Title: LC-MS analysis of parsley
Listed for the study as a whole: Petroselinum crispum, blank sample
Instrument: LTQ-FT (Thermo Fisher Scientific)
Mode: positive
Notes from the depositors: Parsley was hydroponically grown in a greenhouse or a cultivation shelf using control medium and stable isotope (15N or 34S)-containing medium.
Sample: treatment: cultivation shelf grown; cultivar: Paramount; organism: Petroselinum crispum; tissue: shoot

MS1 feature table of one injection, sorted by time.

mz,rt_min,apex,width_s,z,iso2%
558.582,9.89,5.1e4,17,-,-
448.260,9.89,4.9e4,32,-,-
569.891,9.89,4.0e4,16,-,-
220.280,9.89,4.0e4,12,-,-
167.013,9.89,3.8e4,24,-,-
518.838,9.92,1.3e5,36,-,-
839.163,9.92,1.3e5,36,-,-
613.692,9.92,1.3e5,32,-,-
394.916,9.92,1.1e5,17,-,-
552.866,9.92,1.0e5,26,-,-
483.723,9.92,9.7e4,40,-,-
560.759,9.92,8.9e4,34,-,-
480.492,9.92,8.6e4,36,-,-
960.960,9.92,8.5e4,34,-,-
368.589,9.92,8.4e4,19,-,-
1129.407,9.92,7.9e4,28,-,-
1118.870,9.92,7.0e4,20,-,-
963.534,9.92,6.6e4,32,-,-
448.539,9.92,6.2e4,38,-,-
611.605,9.92,6.0e4,36,-,-
151.035,9.92,5.9e4,24,-,-
745.540,9.92,5.9e4,32,-,-
639.885,9.92,5.8e4,16,-,-
581.908,9.92,5.6e4,28,-,-
450.788,9.92,5.4e4,32,-,-
394.973,9.92,5.4e4,18,1,-
527.073,9.92,5.3e4,28,-,-
670.711,9.92,5.2e4,32,-,-
450.224,9.92,5.1e4,38,-,-
218.983,9.92,4.0e4,36,-,-
789.851,9.95,1.3e5,12,-,-
610.567,9.95,1.3e5,34,-,-
847.068,9.95,1.2e5,34,-,-
966.122,9.95,1.2e5,30,-,-
846.072,9.95,1.2e5,32,-,-
518.090,9.95,1.2e5,34,-,-
519.587,9.95,1.0e5,34,2,-
552.916,9.95,1.0e5,11,-,-
615.793,9.95,9.9e4,32,-,-
481.779,9.95,9.4e4,36,-,-
614.354,9.95,8.9e4,15,-,-
1353.997,9.95,8.8e4,22,-,-
516.231,9.95,8.5e4,34,-,-
751.773,9.95,8.5e4,34,-,-
450.506,9.95,8.4e4,32,-,-
483.073,9.95,7.8e4,34,-,-
425.308,9.95,7.7e4,12,-,-
564.720,9.95,7.6e4,34,-,-
441.930,9.95,7.5e4,24,-,-
562.512,9.95,7.3e4,34,-,-
368.600,9.95,7.0e4,13,-,-
425.314,9.95,6.7e4,18,-,-
502.652,9.95,6.4e4,12,-,-
517.345,9.95,6.4e4,34,-,-
368.608,9.95,6.2e4,11,-,-
561.634,9.95,6.1e4,34,-,-
151.035,9.95,5.8e4,22,-,-
654.861,9.95,5.7e4,30,-,-
208.039,9.95,5.6e4,16,-,-
449.942,9.95,5.5e4,34,-,-
842.111,9.95,5.3e4,26,-,-
296.971,9.95,5.0e4,17,-,-
516.726,9.95,5.0e4,32,-,-
327.679,9.95,4.7e4,28,-,-
552.856,9.95,4.7e4,14,-,-
750.988,9.95,4.4e4,38,-,-
502.643,9.98,1.3e5,6,-,-
502.636,9.98,1.1e5,11,-,-
266.016,9.98,9.4e4,14,-,-
467.927,9.98,8.5e4,14,-,-
483.904,9.98,7.8e4,14,-,-
674.483,9.98,7.7e4,32,-,-
789.865,9.98,7.6e4,17,-,-
841.126,9.98,7.6e4,32,-,-
243.997,9.98,6.0e4,8,-,-
520.967,9.98,5.3e4,28,-,-
410.951,9.98,4.8e4,12,-,-
451.070,9.98,4.8e4,34,-,-
749.423,9.98,4.7e4,42,-,-
564.277,9.98,4.4e4,36,-,-
327.686,9.98,4.0e4,13,-,-
1121.773,9.98,4.0e4,14,-,-
479.851,10.01,9.1e4,36,-,-
1348.917,10.01,8.5e4,18,-,-
1343.883,10.01,8.0e4,22,-,-
234.961,10.01,7.0e4,10,-,-
480.813,10.01,5.7e4,36,-,-
296.970,10.01,5.4e4,24,-,-
440.933,10.01,5.3e4,34,-,-
957.124,10.01,5.1e4,32,-,-
369.924,10.01,4.8e4,19,-,-
670.839,10.01,4.0e4,24,-,-
502.613,10.05,1.2e5,8,-,-
614.329,10.08,1.1e5,8,-,-
502.637,10.08,5.1e4,8,-,-
274.873,10.71,4.6e4,8,-,-
694.680,10.74,1.2e5,11,1,69
962.540,10.74,1.2e5,8,-,-
610.719,10.74,1.2e5,11,-,-
762.668,10.74,1.2e5,8,-,-
